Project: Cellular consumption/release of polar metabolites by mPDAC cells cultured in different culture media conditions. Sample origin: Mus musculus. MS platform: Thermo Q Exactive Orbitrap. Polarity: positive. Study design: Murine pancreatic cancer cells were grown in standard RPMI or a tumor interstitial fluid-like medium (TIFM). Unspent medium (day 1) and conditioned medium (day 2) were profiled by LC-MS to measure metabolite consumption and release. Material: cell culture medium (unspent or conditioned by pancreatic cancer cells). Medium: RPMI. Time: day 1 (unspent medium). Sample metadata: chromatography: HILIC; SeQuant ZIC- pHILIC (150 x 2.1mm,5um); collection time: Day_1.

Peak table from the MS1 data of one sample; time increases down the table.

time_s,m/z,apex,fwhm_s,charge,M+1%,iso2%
525,400.888,1.7e5,36,-,-,-
525,322.911,1.2e5,34,-,-,-
525,180.045,8.3e4,42,-,-,-
525,256.082,7.8e4,16,-,-,-
525,200.129,7.3e4,48,-,-,-
525,130.062,6.8e4,31,-,-,-
525,422.870,5.0e4,27,-,-,-
525,243.128,4.9e4,16,-,-,-
525,128.082,4.5e4,19,-,-,-
525,293.223,4.4e4,21,-,-,-
525,151.087,4.4e4,45,-,-,-
525,865.322,4.3e4,14,-,-,-
526,156.077,5.3e5,41,1,8,-
526,168.946,8.0e4,22,-,-,-
526,212.087,7.8e4,7,-,-,-
526,522.873,6.0e4,28,-,-,-
526,319.172,5.8e4,13,-,-,-
527,261.139,1.3e5,19,-,-,-
527,217.111,1.3e5,12,-,-,-
529,128.954,4.2e5,34,-,-,-
529,86.060,3.8e5,51,-,-,-
529,164.092,1.2e5,12,-,-,-
529,120.066,8.2e4,47,-,-,-
529,203.103,7.9e4,19,-,-,-
529,90.055,7.7e4,28,-,-,-
529,229.130,7.6e4,10,-,-,-
529,299.204,6.8e4,25,-,-,-
529,600.851,5.6e4,21,-,-,-
529,122.027,5.5e4,12,-,-,-
529,234.918,4.6e4,11,-,-,-
530,168.077,4.1e5,15,-,-,-
530,146.082,3.2e5,12,-,-,-
530,150.634,1.5e5,11,-,-,-
530,234.118,1.1e5,15,-,-,-
530,189.088,9.6e4,15,-,-,-
531,266.127,5.8e4,10,-,-,-
531,240.087,4.7e4,16,-,-,-
531,171.121,4.4e4,13,-,-,-
532,289.153,4.6e5,12,-,-,-
532,180.087,1.6e5,22,-,-,-
532,211.130,1.2e5,12,-,-,-
532,174.097,8.6e4,13,-,-,-
532,154.117,7.0e4,10,-,-,-
532,198.190,6.1e4,13,-,-,-
532,241.130,5.5e4,12,-,-,-
532,638.245,4.4e4,12,-,-,-
533,231.146,4.7e5,12,1,11,-
533,136.043,3.5e5,48,-,-,-
533,283.141,2.0e5,13,-,-,-
533,300.260,1.7e5,13,-,-,-
533,263.135,1.3e5,11,-,-,-
533,280.154,1.0e5,13,-,-,-
533,197.151,9.1e4,11,-,-,-
533,247.129,8.5e4,15,-,-,-
533,291.119,7.1e4,16,-,-,-
533,192.144,5.8e4,13,-,-,-
533,173.104,4.6e4,39,-,-,-
533,214.181,4.4e4,37,-,-,-
535,357.136,1.6e5,12,-,-,-
535,212.114,1.5e5,8,-,-,-
535,147.077,1.1e5,27,-,-,-
535,292.153,5.4e4,11,-,-,-
535,424.141,4.9e4,8,-,-,-
537,301.151,1.4e5,13,1,33,-
537,253.079,1.2e5,12,-,-,-
537,205.069,9.8e4,11,-,-,-
537,262.145,9.3e4,48,-,-,-
538,337.135,6.3e4,13,-,-,-
539,309.130,6.7e5,12,1,14,-
539,320.167,5.6e5,13,-,-,-
539,376.898,8.8e4,11,-,-,-
539,724.975,6.6e4,8,-,-,-
539,583.174,4.9e4,13,-,-,-
539,265.159,4.7e4,17,-,-,-
541,718.023,2.9e5,18,1,9,77
541,687.203,2.3e5,16,-,-,-
541,722.979,8.0e4,7,-,-,-
541,720.982,6.2e4,6,-,-,-
541,726.972,4.8e4,7,-,-,-
542,716.026,2.5e5,16,-,-,-
542,722.017,1.4e5,17,-,-,-
542,246.098,1.2e5,20,-,-,-
542,714.029,1.1e5,16,-,-,-
542,724.014,5.5e4,14,-,-,-
543,264.109,6.5e5,20,-,-,-
545,353.233,1.2e5,16,-,-,-
545,198.011,5.8e4,17,-,-,-
545,555.057,4.6e4,10,-,-,-
547,338.051,1.4e5,11,-,-,-
547,874.074,8.9e4,12,-,-,-
547,446.054,7.9e4,12,-,-,-
547,871.079,6.2e4,8,-,-,-
547,553.061,6.1e4,11,-,-,-
547,609.057,5.3e4,8,-,-,-
547,607.060,5.2e4,11,-,-,-
548,709.073,6.7e5,13,1,11,-
548,707.076,1.6e5,13,-,-,-
548,340.048,9.9e4,12,-,-,-
548,721.056,9.7e4,14,-,-,-
548,552.061,8.3e4,10,-,-,-
548,554.057,6.9e4,10,-,-,-
548,499.057,6.5e4,12,-,-,-
548,79.229,5.9e4,10,-,-,-
548,551.063,5.6e4,8,-,-,-
548,336.054,5.5e4,12,-,-,-
548,501.055,5.3e4,11,-,-,-
548,444.057,5.0e4,11,-,-,-
548,79.007,5.0e4,8,-,-,-
548,342.045,4.9e4,11,-,-,-
549,875.073,1.0e5,10,1,81,-
549,872.077,9.2e4,10,-,-,-
549,313.984,6.8e4,12,-,-,-
549,177.044,6.1e4,10,-,-,-
549,497.061,5.8e4,12,-,-,-
549,179.041,5.8e4,11,-,-,-
549,79.451,5.4e4,8,-,-,-
549,605.064,4.6e4,11,-,-,-
550,873.076,1.5e5,8,-,-,-
550,226.069,7.0e4,12,-,-,-
553,164.030,1.3e5,11,-,-,-
554,227.125,5.3e5,11,-,-,-
554,219.098,4.3e5,9,-,-,-
554,135.067,1.2e5,14,-,-,-
554,238.119,1.1e5,9,-,-,-
554,212.082,9.8e4,11,-,-,-
554,422.105,9.4e4,5,-,-,-
554,265.112,9.2e4,19,-,-,-
554,304.101,8.0e4,4,-,-,-
554,90.055,6.8e4,8,-,-,-
554,330.170,6.4e4,8,-,-,-
555,301.075,5.6e5,33,-,-,-
555,212.114,4.7e5,9,-,-,-
555,110.071,4.4e5,5,-,-,-
555,254.116,3.1e5,11,-,-,-
555,120.060,2.5e5,14,-,-,-
555,300.120,2.5e5,14,-,-,-
555,303.074,2.1e5,12,-,-,-
555,236.105,2.0e5,6,-,-,-
555,271.142,1.9e5,8,-,-,-
555,204.057,1.8e5,9,-,-,-
555,347.214,1.6e5,9,-,-,-
555,245.083,1.5e5,7,-,-,-
555,179.104,1.5e5,12,-,-,-
555,172.097,1.3e5,8,-,-,-
555,295.114,1.3e5,9,-,-,-
555,80.948,1.1e5,12,-,-,-
555,193.095,1.1e5,7,-,-,-
555,212.128,1.0e5,8,-,-,-
555,299.116,8.1e4,6,-,-,-
555,356.372,7.3e4,11,-,-,-
555,146.093,6.1e4,9,-,-,-
555,202.108,5.8e4,5,-,-,-
555,207.107,5.7e4,5,-,-,-
555,153.078,5.6e4,9,-,-,-
556,131.091,6.8e5,12,-,-,-
556,278.124,6.3e5,18,1,18,-
556,147.115,6.1e5,18,-,-,-
556,136.079,4.7e5,9,-,-,-
556,285.169,2.4e5,8,-,-,-
556,120.069,2.2e5,5,-,-,-
556,149.115,2.0e5,12,-,-,-
556,120.052,1.2e5,11,-,-,-
556,384.009,1.2e5,6,-,-,-
556,212.122,8.7e4,6,-,-,-
556,438.379,8.4e4,7,-,-,-
556,282.110,6.6e4,5,-,-,-
556,245.150,6.3e4,8,-,-,-
557,385.004,3.8e5,29,-,-,-
557,313.176,1.7e5,15,-,-,-
557,166.054,1.5e5,12,-,-,-
557,553.971,1.4e5,7,-,-,-
557,310.171,1.3e5,9,-,-,-
557,308.092,1.2e5,12,-,-,-
557,261.139,8.6e4,7,-,-,-
558,116.071,6.1e5,22,-,-,-
558,244.191,2.0e5,15,-,-,-
558,173.137,2.0e5,9,-,-,-
558,307.114,1.8e5,7,-,-,-
558,264.054,1.1e5,9,-,-,-
558,152.033,5.8e4,6,-,-,-
560,488.179,4.0e5,12,-,-,-
560,247.141,3.6e5,15,-,-,-
560,308.115,2.6e5,6,-,-,-
560,494.080,2.5e5,27,-,-,-
560,159.613,1.7e5,8,-,-,-
560,490.121,1.2e5,9,-,-,-
560,123.056,1.1e5,7,-,-,-
561,156.056,3.6e5,16,-,-,-
561,156.064,3.3e5,21,-,-,-
561,156.105,2.9e5,9,-,-,-
561,331.154,2.9e5,6,-,-,-
561,315.159,2.2e5,12,-,-,-
561,123.076,1.9e5,13,-,-,-
561,77.070,1.8e5,12,-,-,-
561,195.122,1.8e5,14,-,-,-
561,177.070,1.5e5,14,-,-,-
561,234.055,1.3e5,8,-,-,-
561,281.030,1.2e5,9,-,-,-
561,211.764,1.1e5,8,-,-,-
561,146.713,9.9e4,7,-,-,-
